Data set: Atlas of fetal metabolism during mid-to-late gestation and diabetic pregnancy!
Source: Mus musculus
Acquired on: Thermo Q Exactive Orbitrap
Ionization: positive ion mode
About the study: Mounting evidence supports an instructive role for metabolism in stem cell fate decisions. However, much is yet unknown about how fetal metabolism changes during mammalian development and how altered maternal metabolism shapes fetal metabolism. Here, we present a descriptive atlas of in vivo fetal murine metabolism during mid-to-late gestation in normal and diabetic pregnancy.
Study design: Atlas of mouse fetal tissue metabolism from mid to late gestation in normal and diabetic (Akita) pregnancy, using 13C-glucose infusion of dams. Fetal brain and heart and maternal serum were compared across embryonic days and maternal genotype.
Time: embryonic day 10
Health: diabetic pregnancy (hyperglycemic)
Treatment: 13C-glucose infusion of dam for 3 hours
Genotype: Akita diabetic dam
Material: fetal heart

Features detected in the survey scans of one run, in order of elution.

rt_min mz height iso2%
23.60 262.9438 4.2e3 -
23.66 242.2844 2.1e4 -
23.66 214.2532 1.8e4 -
23.72 392.9603 5.7e3 -
23.72 213.1961 4.2e3 -
23.78 212.0164 1.2e4 -
23.78 164.9709 5.1e3 -
23.84 376.3424 4.6e3 -
23.90 214.9840 5.9e3 -
23.90 518.9011 4.7e3 -
24.03 244.2637 5.4e3 -
24.03 513.9457 5.0e3 -
24.09 196.0133 6.7e3 -
24.15 178.9865 2.4e4 -
24.15 500.8906 5.7e3 -
24.21 193.0023 3.5e4 -
24.21 207.0180 5.2e3 -
24.27 169.0022 5.8e3 -
24.27 268.1546 4.5e3 -
24.27 251.1280 4.3e3 -
24.27 227.1642 4.2e3 -
24.33 417.9574 4.2e3 -
24.40 281.2670 5.1e3 -
24.45 212.1309 9.3e3 -
24.45 212.0762 8.5e3 -
24.58 258.2795 5.5e3 -
24.58 210.0287 5.1e3 -
24.58 181.9974 4.5e3 -
24.64 495.9351 6.1e3 -
24.64 257.2222 4.3e3 -
24.64 285.1809 4.2e3 -
24.70 170.1547 4.2e3 -
24.88 243.1957 4.3e3 -
25.00 167.0819 4.2e3 -
25.12 230.2481 5.8e4 -
25.12 212.0913 4.0e4 -
25.12 304.3001 1.4e4 -
25.12 366.2109 4.6e3 -
25.24 324.1445 4.1e3 -
25.30 212.0610 2.6e4 -
